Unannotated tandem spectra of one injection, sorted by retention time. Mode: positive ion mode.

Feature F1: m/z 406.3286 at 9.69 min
1. [406.331,100]
2. [360.318,39]
3. [221.173,26]
4. [402.806,20]
5. [129.098,19]
6. [147.993,19]
7. [364.400,18]
8. [224.083,18]
9. [187.109,17]
10. [270.985,17]
11. [151.093,16]
12. [90.980,16]
13. [97.101,15]
14. [360.777,15]
15. [361.330,15]
16. [363.198,15]
17. [219.169,14]
18. [82.943,13]
19. [154.169,13]
20. [189.055,13]
21. [254.950,13]
22. [404.296,13]
23. [226.947,12]
24. [404.376,12]
25. [135.000,11]
26. [240.942,11]
27. [195.123,11]
28. [143.181,10]
29. [184.199,10]
30. [238.903,10]
31. [250.163,10]
32. [335.256,10]
33. [403.844,10]
34. [290.039,9]
35. [348.152,9]
36. [284.294,8]

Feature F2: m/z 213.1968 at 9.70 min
1. [213.197,100]
2. [89.060,75]
3. [153.934,57]
4. [130.087,54]
5. [181.953,51]
6. [119.057,48]
7. [195.127,46]
8. [195.101,41]
9. [173.090,30]
10. [211.121,17]
11. [117.035,5]
12. [117.840,5]
13. [187.035,5]

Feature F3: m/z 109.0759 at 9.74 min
1. [109.076,100]
2. [80.841,53]

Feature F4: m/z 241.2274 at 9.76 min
1. [241.229,100]
2. [198.222,34]
3. [174.104,31]
4. [150.930,28]
5. [213.224,25]
6. [120.081,22]
7. [94.065,21]
8. [172.108,20]
9. [175.018,20]
10. [186.112,16]
11. [106.948,15]
12. [161.093,9]
13. [215.109,6]

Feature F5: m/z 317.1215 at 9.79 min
1. [317.120,100]
2. [315.176,34]
3. [315.206,32]
4. [256.117,27]
5. [139.922,27]
6. [286.128,26]
7. [132.985,24]
8. [180.839,19]
9. [272.138,19]
10. [212.983,18]
11. [213.096,17]
12. [226.952,7]
13. [219.181,6]
14. [115.880,3]
15. [189.001,3]
16. [239.940,3]

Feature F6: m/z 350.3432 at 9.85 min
1. [350.343,100]
2. [123.117,7]
3. [216.922,6]
4. [226.951,5]
5. [109.104,4]
6. [321.316,4]
7. [133.105,4]
8. [323.332,3]
9. [105.069,3]
10. [111.117,3]
11. [224.050,3]
12. [95.086,3]
13. [141.145,3]
14. [154.125,3]
15. [158.968,3]
16. [171.158,3]
17. [274.291,3]
18. [170.153,3]
19. [205.201,3]
20. [247.054,3]
21. [161.134,3]
22. [259.065,3]
23. [304.265,3]
24. [98.095,3]
25. [141.129,3]
26. [322.314,3]
27. [107.084,2]
28. [107.969,2]
29. [199.062,2]
30. [225.072,2]
31. [342.349,2]
32. [270.164,2]
33. [290.178,2]
34. [142.161,2]
35. [121.098,2]
36. [214.993,2]

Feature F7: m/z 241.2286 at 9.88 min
1. [241.229,100]
2. [181.209,20]
3. [198.129,17]
4. [125.131,15]
5. [174.937,11]
6. [175.032,8]
7. [163.100,2]
8. [169.052,2]

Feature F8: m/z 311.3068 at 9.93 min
1. [311.308,100]
2. [242.925,18]
3. [101.085,14]
4. [184.886,13]
5. [102.868,12]
6. [90.980,12]
7. [158.963,12]
8. [295.196,12]
9. [174.940,12]
10. [143.115,11]
11. [171.153,11]
12. [267.141,11]
13. [181.046,10]
14. [271.179,10]
15. [97.105,9]
16. [203.023,9]
17. [251.142,9]
18. [226.948,8]
19. [213.192,8]
20. [224.155,8]
21. [240.150,8]
22. [267.059,7]
23. [294.151,7]
24. [309.175,6]
25. [106.953,6]
26. [189.114,6]
27. [293.272,6]
28. [230.136,3]
29. [168.025,1]
30. [187.074,1]

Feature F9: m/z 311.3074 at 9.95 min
1. [311.307,100]
2. [255.872,50]
3. [230.150,32]
4. [264.884,32]
5. [224.930,31]
6. [250.120,31]
7. [127.998,30]
8. [238.947,29]
9. [173.073,27]
10. [294.138,27]
11. [152.127,26]
12. [270.871,26]
13. [213.120,25]
14. [288.884,25]
15. [251.140,24]
16. [251.086,23]
17. [124.083,20]
18. [254.146,20]
19. [286.879,20]
20. [268.872,19]
21. [271.156,18]
22. [287.051,17]
23. [174.932,16]
24. [231.144,16]
25. [309.224,12]
26. [292.912,11]
27. [290.277,7]
28. [292.078,7]
29. [294.278,5]
30. [200.977,3]
31. [297.691,3]

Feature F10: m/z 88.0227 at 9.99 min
1. [77.997,100]
2. [76.932,95]
3. [79.020,90]
4. [88.021,77]
5. [85.011,40]
6. [74.935,34]

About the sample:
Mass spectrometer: maXis
Run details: method: C18 reversed-phase, positive mode, maXis; run type: blank
Dataset: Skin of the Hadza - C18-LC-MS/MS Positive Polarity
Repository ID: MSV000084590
